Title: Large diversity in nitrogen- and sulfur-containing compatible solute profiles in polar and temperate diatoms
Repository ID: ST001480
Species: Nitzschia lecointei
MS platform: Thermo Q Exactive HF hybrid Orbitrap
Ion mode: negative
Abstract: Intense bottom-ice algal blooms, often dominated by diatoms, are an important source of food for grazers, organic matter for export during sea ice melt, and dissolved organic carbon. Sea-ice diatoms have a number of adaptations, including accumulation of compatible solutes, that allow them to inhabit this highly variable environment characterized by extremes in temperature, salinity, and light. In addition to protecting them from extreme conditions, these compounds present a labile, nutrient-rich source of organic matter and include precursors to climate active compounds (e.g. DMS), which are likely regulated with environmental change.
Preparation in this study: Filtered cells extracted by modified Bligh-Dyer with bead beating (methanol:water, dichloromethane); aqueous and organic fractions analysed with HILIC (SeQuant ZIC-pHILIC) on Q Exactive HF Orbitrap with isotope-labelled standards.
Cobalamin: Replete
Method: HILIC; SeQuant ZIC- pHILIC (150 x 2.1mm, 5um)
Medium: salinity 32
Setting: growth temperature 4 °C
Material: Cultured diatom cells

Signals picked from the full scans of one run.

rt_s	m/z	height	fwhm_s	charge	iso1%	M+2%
149	120.056	5.7e5	4	-	-	-
149	171.066	3.7e5	5	-	-	-
149	211.097	1.1e5	15	-	-	-
150	173.118	6.1e5	7	-	-	-
150	193.087	3.0e5	12	-	-	-
150	149.096	1.5e5	6	-	-	-
150	64.000	1.4e5	25	-	-	-
151	146.965	2.7e5	23	-	-	-
151	215.129	2.3e5	6	-	-	-
151	185.082	2.1e5	10	-	-	-
151	307.155	1.9e5	9	-	-	-
153	515.250	2.0e5	5	-	-	-
154	256.237	3.2e5	71	-	-	-
154	60.979	3.2e5	8	-	-	-
154	153.073	1.1e5	8	-	-	-
155	61.005	2.5e5	9	-	-	-
155	60.980	1.9e5	11	-	-	-
155	227.140	1.0e5	7	-	-	-
156	145.051	7.1e5	12	-	-	-
156	237.125	6.0e5	49	1	28	-
156	72.992	1.6e5	7	-	-	-
156	281.249	7.6e4	8	-	-	-
157	140.010	3.4e5	7	-	-	-
158	261.135	1.8e5	4	-	-	-
159	115.003	9.0e4	17	-	-	-
160	82.029	7.3e5	7	-	-	-
160	68.013	7.2e5	11	-	-	-
160	123.055	7.1e5	7	-	-	-
160	163.062	7.0e5	5	-	-	-
160	136.051	7.0e5	12	-	-	-
160	81.045	6.9e5	5	-	-	-
160	148.051	6.6e5	7	-	-	-
160	130.040	6.6e5	15	-	-	-
160	105.045	6.6e5	5	-	-	-
160	131.035	6.4e5	6	-	-	-
160	111.055	6.3e5	5	-	-	-
160	147.066	5.3e5	8	-	-	-
160	118.040	5.2e5	7	-	-	-
160	312.171	4.7e5	5	1	35	-
160	159.067	4.7e5	15	-	-	-
160	150.066	4.5e5	13	-	-	-
160	171.066	4.4e5	4	-	-	-
160	95.024	4.2e5	10	-	-	-
160	157.051	4.1e5	5	-	-	-
160	124.051	4.0e5	7	-	-	-
160	215.049	3.7e5	5	-	-	-
160	138.067	3.3e5	9	-	-	-
160	173.082	3.3e5	11	-	-	-
160	193.066	3.2e5	5	-	-	-
160	60.979	2.2e5	12	-	-	-
160	281.108	1.8e5	5	-	-	-
160	99.044	1.2e5	5	-	-	-
160	101.023	1.1e5	20	-	-	-
161	74.990	6.9e5	5	-	-	-
161	143.070	4.2e5	4	-	-	-
161	92.021	3.5e5	4	-	-	-
161	117.055	2.4e5	5	-	-	-
161	93.018	1.9e5	6	-	-	-
161	125.060	9.9e4	8	-	-	-
161	235.121	7.9e4	10	-	-	-
162	323.150	3.9e5	4	-	-	-
162	61.027	3.0e5	16	-	-	-
162	243.160	2.8e5	4	-	-	-
162	187.097	2.3e5	5	-	-	-
162	137.035	2.2e5	7	-	-	-
162	199.097	2.1e5	5	-	-	-
163	339.905	2.4e5	48	-	-	-
163	359.208	1.8e5	5	-	-	-
163	167.057	1.4e5	19	-	-	-
163	146.024	1.2e5	31	-	-	-
163	61.017	4.8e5	9	-	-	-
163	214.081	2.6e5	25	-	-	-
163	227.475	2.1e5	23	-	-	-
163	89.023	1.5e5	34	-	-	-
164	102.055	2.1e5	33	-	-	-
164	138.019	1.1e5	10	-	-	-
165	71.013	1.8e5	15	-	-	-
165	169.098	1.3e5	25	-	-	-
165	64.000	1.2e5	8	-	-	-
165	157.012	9.0e4	12	-	-	-
165	215.092	8.2e4	9	-	-	-
166	148.952	1.4e5	8	-	-	-
166	99.925	8.7e4	5	-	-	-
167	194.905	2.6e5	25	-	-	-
167	186.078	1.8e5	12	-	-	-
167	227.478	1.7e5	11	-	-	-
168	74.993	1.3e5	10	-	-	-
169	60.979	2.8e5	32	-	-	-
170	61.009	1.4e5	4	-	-	-
171	189.077	1.0e5	8	-	-	-
172	114.935	6.0e5	19	-	-	-
173	337.906	5.2e5	33	-	-	-
173	164.035	2.1e5	47	-	-	-
173	61.009	1.9e5	16	-	-	-
175	72.008	1.2e5	26	-	-	-
176	82.040	7.1e5	4	-	-	-
176	145.051	3.5e5	14	-	-	-
176	114.019	2.5e5	7	-	-	-
176	99.019	2.3e5	3	-	-	-
176	110.035	2.3e5	11	-	-	-
176	133.051	2.0e5	17	-	-	-
176	88.039	1.2e5	16	-	-	-
178	100.985	1.5e5	77	-	-	-
180	213.074	1.8e5	8	-	-	-
181	82.040	5.1e5	5	-	-	-
182	75.008	5.0e5	30	-	-	-
182	96.008	1.5e5	23	-	-	-
183	61.010	1.6e5	7	-	-	-
184	61.017	3.5e5	6	-	-	-
184	167.057	1.1e5	32	-	-	-
184	146.024	9.8e4	6	-	-	-
185	134.046	4.6e5	35	-	-	-
185	227.473	2.0e5	7	-	-	-
186	64.000	1.5e5	22	-	-	-
187	163.062	2.3e5	34	-	-	-
187	283.637	1.1e5	16	-	-	-
187	206.163	1.1e5	20	-	-	-
188	114.935	6.2e5	10	-	-	-
188	60.869	5.0e5	16	-	-	-
188	84.950	3.9e5	23	-	-	-
188	116.933	3.3e5	32	-	-	-
188	117.018	1.2e5	17	-	-	-
189	61.027	2.9e5	18	-	-	-
189	227.476	1.8e5	9	-	-	-
189	122.035	1.1e5	5	-	-	-
190	121.040	4.0e5	26	-	-	-
190	60.957	3.2e5	30	-	-	-
192	60.967	7.1e5	10	-	-	-
192	137.940	1.5e5	30	-	-	-
192	169.098	1.3e5	7	-	-	-
193	115.003	1.2e5	6	-	-	-
194	128.034	2.1e5	20	-	-	-
194	249.055	1.2e5	12	-	-	-
196	284.268	2.9e5	47	-	-	-
196	293.176	9.9e4	4	-	-	-
197	120.056	5.9e5	4	-	-	-
197	167.931	1.3e5	25	-	-	-
197	96.056	1.1e5	8	-	-	-
198	61.027	2.8e5	84	-	-	-
198	88.003	1.3e5	23	-	-	-
199	96.976	2.1e5	49	-	-	-
199	88.039	1.5e5	28	-	-	-
199	146.024	1.1e5	12	-	-	-
202	130.040	6.8e5	7	-	-	-
202	105.045	6.6e5	4	-	-	-
202	120.056	6.6e5	7	-	-	-
202	121.051	6.5e5	6	-	-	-
202	60.869	5.2e5	30	-	-	-
202	61.115	5.1e5	20	-	-	-
202	157.051	4.4e5	4	-	-	-
202	145.051	4.2e5	7	-	-	-
202	118.040	4.2e5	14	-	-	-
202	133.051	3.8e5	3	-	-	-
202	136.051	2.9e5	7	-	-	-
202	150.066	1.9e5	14	-	-	-
202	124.051	1.6e5	5	-	-	-
202	95.024	1.1e5	24	-	-	-
203	107.024	1.5e5	12	-	-	-
203	283.637	1.0e5	14	-	-	-
204	172.957	8.9e4	12	-	-	-
204	215.092	8.8e4	15	-	-	-
206	61.017	2.8e5	10	-	-	-
207	186.078	9.2e4	7	-	-	-
208	61.003	3.0e5	9	-	-	-
208	199.170	2.0e5	33	-	-	-
209	239.140	1.1e5	7	-	-	-
210	89.023	1.4e5	28	-	-	-
210	206.163	9.7e4	19	-	-	-
212	114.935	5.5e5	28	-	-	-
212	60.957	2.8e5	17	-	-	-
212	165.078	2.5e5	16	-	-	-
214	325.185	1.7e5	143	-	-	-
215	87.008	3.9e5	44	-	-	-
215	214.080	2.1e5	21	-	-	-
215	137.082	7.4e4	10	-	-	-
215	96.008	1.5e5	23	-	-	-
215	128.034	1.5e5	20	-	-	-
215	125.035	1.1e5	8	-	-	-
216	61.998	1.9e5	22	-	-	-
216	88.003	1.2e5	8	-	-	-
216	194.905	1.1e5	9	-	-	-
217	117.018	1.0e5	11	-	-	-
218	132.056	7.2e5	5	-	-	-
218	145.051	5.7e5	8	-	-	-
218	92.024	5.5e5	6	-	-	-
218	81.045	4.3e5	8	-	-	-
218	82.029	3.9e5	7	-	-	-
218	133.051	2.5e5	15	-	-	-
218	159.067	2.3e5	9	-	-	-
218	147.067	2.3e5	6	-	-	-
219	61.036	2.9e5	33	-	-	-
220	277.145	1.0e5	11	-	-	-
221	100.039	1.2e5	7	-	-	-
223	227.474	2.0e5	37	-	-	-
223	316.921	1.5e5	9	-	-	-
224	273.077	1.8e5	29	-	-	-
226	248.894	6.8e5	20	-	-	-
226	62.984	4.4e5	20	-	-	-
226	250.892	3.2e5	14	-	-	-
226	154.087	1.9e5	93	-	-	-
226	126.904	1.6e5	20	-	-	-
226	211.952	1.4e5	18	-	-	-
227	161.913	6.3e5	20	-	-	-
227	211.946	5.1e5	29	-	-	-
228	115.039	2.6e5	38	-	-	-
229	61.978	1.9e5	13	-	-	-
229	115.920	1.9e5	27	-	-	-
230	114.935	6.0e5	19	-	-	-
230	62.991	2.1e5	9	-	-	-
230	231.944	1.9e5	29	-	-	-
231	249.055	2.2e5	33	-	-	-
232	61.017	4.4e5	27	-	-	-
233	61.115	4.2e5	8	-	-	-
233	61.005	2.1e5	16	-	-	-
233	162.913	1.2e5	6	-	-	-
234	213.074	2.2e5	14	-	-	-
234	91.021	1.7e5	54	-	-	-
234	168.059	1.3e5	15	-	-	-
234	64.000	1.1e5	7	-	-	-
235	214.080	2.3e5	12	-	-	-
238	146.024	1.2e5	8	-	-	-
239	96.008	1.1e5	20	-	-	-
240	60.957	2.4e5	6	-	-	-
241	73.028	2.8e5	15	-	-	-
241	114.019	9.2e4	7	-	-	-
243	132.056	6.6e5	7	-	-	-
243	130.040	4.9e5	6	-	-	-
243	71.013	4.8e5	53	-	-	-
243	121.051	4.3e5	7	-	-	-
243	105.045	4.3e5	7	-	-	-
243	118.040	3.4e5	9	-	-	-
243	133.051	3.3e5	4	-	-	-
243	131.035	3.2e5	7	-	-	-
243	171.067	3.2e5	6	-	-	-
243	135.097	1.6e5	19	-	-	-
244	147.067	1.7e5	8	-	-	-
244	117.928	1.3e5	4	-	-	-
244	171.102	1.0e5	14	-	-	-
246	214.081	2.8e5	12	-	-	-
247	178.081	2.0e5	27	-	-	-
247	117.018	1.3e5	7	-	-	-
247	112.998	1.3e5	7	-	-	-
248	180.094	4.1e5	31	-	-	-
249	114.935	5.0e5	8	-	-	-
249	115.003	9.3e4	14	-	-	-
250	61.017	6.4e5	8	-	-	-
250	164.035	1.5e5	32	-	-	-
252	92.024	5.9e5	4	-	-	-
252	120.056	5.0e5	8	-	-	-
252	82.029	4.5e5	5	-	-	-
252	145.051	4.5e5	6	-	-	-
252	81.045	4.2e5	4	-	-	-
252	136.051	3.4e5	5	-	-	-
252	111.055	2.9e5	5	-	-	-
252	123.055	2.9e5	12	-	-	-
252	65.997	2.8e5	10	-	-	-
252	138.066	2.5e5	4	-	-	-
252	124.051	2.3e5	7	-	-	-
252	107.024	2.2e5	9	-	-	-
252	186.078	2.2e5	6	-	-	-
252	99.019	2.1e5	17	-	-	-
252	150.066	2.0e5	8	-	-	-
252	157.051	2.0e5	7	-	-	-
252	114.019	1.9e5	9	-	-	-
252	111.019	1.9e5	16	-	-	-
252	74.024	1.4e5	9	-	-	-
253	61.003	3.3e5	12	-	-	-
254	198.078	1.1e5	7	-	-	-
254	93.008	1.0e5	7	-	-	-
254	134.894	9.8e4	7	-	-	-
257	157.012	8.7e4	7	-	-	-
257	100.985	1.3e5	25	-	-	-
257	129.091	8.6e4	8	-	-	-
258	79.956	3.0e5	34	-	-	-
259	61.027	3.4e5	95	-	-	-
260	167.057	1.0e5	24	-	-	-
260	96.984	9.5e4	6	-	-	-
260	293.176	9.2e4	13	-	-	-
261	121.051	4.9e5	9	-	-	-
261	81.045	3.3e5	6	-	-	-
261	171.067	2.7e5	6	-	-	-
261	148.051	2.6e5	13	-	-	-
261	175.062	1.8e5	9	-	-	-
261	108.056	1.4e5	8	-	-	-
262	101.060	1.8e5	57	-	-	-
262	112.998	1.6e5	47	-	-	-
263	121.029	1.8e5	32	-	-	-
263	179.958	1.4e5	25	-	-	-
264	114.935	5.7e5	12	-	-	-
264	130.040	3.5e5	8	-	-	-
264	134.035	2.9e5	26	-	-	-
265	194.906	3.1e5	49	-	-	-
265	117.928	1.8e5	21	-	-	-
265	336.328	8.9e4	8	-	-	-
267	60.979	2.1e5	24	-	-	-
268	212.951	1.3e5	23	-	-	-
268	277.145	1.1e5	7	-	-	-
268	137.940	8.9e4	4	-	-	-
269	114.935	6.1e5	6	-	-	-
269	227.473	2.0e5	17	-	-	-
270	96.976	1.8e5	6	-	-	-
270	95.983	1.4e5	33	-	-	-
271	309.113	2.9e5	65	-	-	-
276	96.976	1.3e5	11	-	-	-
276	157.012	9.7e4	7	-	-	-
277	277.145	1.1e5	7	-	-	-
278	91.029	6.4e5	6	-	-	-
278	120.056	4.3e5	6	-	-	-
278	92.024	3.1e5	7	-	-	-
278	227.470	1.9e5	36	-	-	-
278	84.008	1.7e5	7	-	-	-
278	111.055	1.4e5	7	-	-	-
279	132.056	7.3e5	6	-	-	-
279	145.051	3.7e5	5	-	-	-
279	118.040	2.5e5	6	-	-	-
279	186.078	2.4e5	5	-	-	-
279	159.067	2.2e5	6	-	-	-
279	117.018	1.2e5	10	-	-	-
279	137.940	1.1e5	8	-	-	-
279	88.039	9.1e4	6	-	-	-
279	168.050	8.4e4	6	-	-	-
280	61.027	3.0e5	33	-	-	-
280	88.003	1.0e5	13	-	-	-
281	61.017	7.1e5	9	-	-	-
283	61.017	5.4e5	23	-	-	-
283	167.057	1.3e5	7	-	-	-
285	60.957	2.1e5	14	-	-	-
285	61.005	1.9e5	11	-	-	-
286	114.935	5.7e5	26	-	-	-
287	129.091	9.1e4	5	-	-	-
287	80.011	8.5e4	7	-	-	-
289	123.901	1.1e5	6	-	-	-
289	101.023	1.0e5	11	-	-	-
291	281.249	1.0e5	15	-	-	-
291	114.019	1.0e5	15	-	-	-
291	91.021	9.9e4	7	-	-	-
293	172.957	2.0e5	59	-	-	-
293	323.172	1.4e5	6	-	-	-
295	60.957	3.3e5	84	-	-	-
295	93.000	3.2e5	19	-	-	-
295	61.036	2.5e5	37	-	-	-
295	84.008	1.4e5	17	-	-	-
296	91.029	7.3e5	12	-	-	-
296	92.024	5.5e5	7	-	-	-
296	68.013	2.9e5	6	-	-	-
296	136.051	2.7e5	9	-	-	-
296	110.035	2.4e5	9	-	-	-
296	111.055	2.1e5	16	-	-	-
296	107.024	2.0e5	9	-	-	-
296	96.056	1.7e5	8	-	-	-
296	138.066	1.6e5	8	-	-	-
296	108.056	1.4e5	7	-	-	-
296	137.940	1.2e5	15	-	-	-
297	121.051	4.2e5	13	-	-	-
297	131.035	3.8e5	11	-	-	-
297	147.067	1.7e5	10	-	-	-
297	100.985	1.5e5	75	-	-	-
297	169.098	1.2e5	38	-	-	-
298	227.467	1.9e5	15	-	-	-
300	96.008	1.2e5	28	-	-	-
301	60.983	7.0e5	6	-	-	-
301	293.176	1.4e5	4	-	-	-
302	61.009	1.5e5	8	-	-	-
304	61.005	2.5e5	11	-	-	-
304	168.049	7.8e4	10	-	-	-
305	114.935	5.2e5	10	-	-	-
306	141.001	2.2e5	8	-	-	-
307	159.067	1.7e5	8	-	-	-
307	114.019	1.0e5	7	-	-	-
308	87.008	1.4e5	20	-	-	-
309	261.097	4.1e5	25	-	-	-
309	65.997	2.0e5	18	-	-	-
310	61.998	1.7e5	9	-	-	-
310	293.176	1.1e5	6	-	-	-
311	167.057	8.7e4	13	-	-	-
312	61.005	2.3e5	24	-	-	-
314	60.957	2.3e5	9	-	-	-
314	64.000	1.3e5	13	-	-	-
315	60.869	5.1e5	25	-	-	-
315	154.947	1.3e5	15	-	-	-
316	227.467	1.9e5	6	-	-	-
316	121.029	1.8e5	14	-	-	-
316	277.145	1.1e5	21	-	-	-
317	120.056	6.8e5	4	-	-	-
317	68.013	6.0e5	9	-	-	-
317	81.045	5.5e5	9	-	-	-
317	110.035	5.4e5	4	-	-	-
317	131.035	5.0e5	4	-	-	-
317	105.045	4.9e5	5	-	-	-
317	136.051	4.9e5	5	-	-	-
317	111.055	4.8e5	4	-	-	-
317	133.051	4.7e5	13	-	-	-
317	121.051	4.6e5	5	-	-	-
317	147.067	4.5e5	11	-	-	-
317	148.051	4.2e5	5	-	-	-
317	130.040	4.1e5	10	-	-	-
317	134.035	3.8e5	4	-	-	-
317	124.051	3.6e5	5	-	-	-
317	122.035	3.5e5	8	-	-	-
317	171.067	3.5e5	11	-	-	-
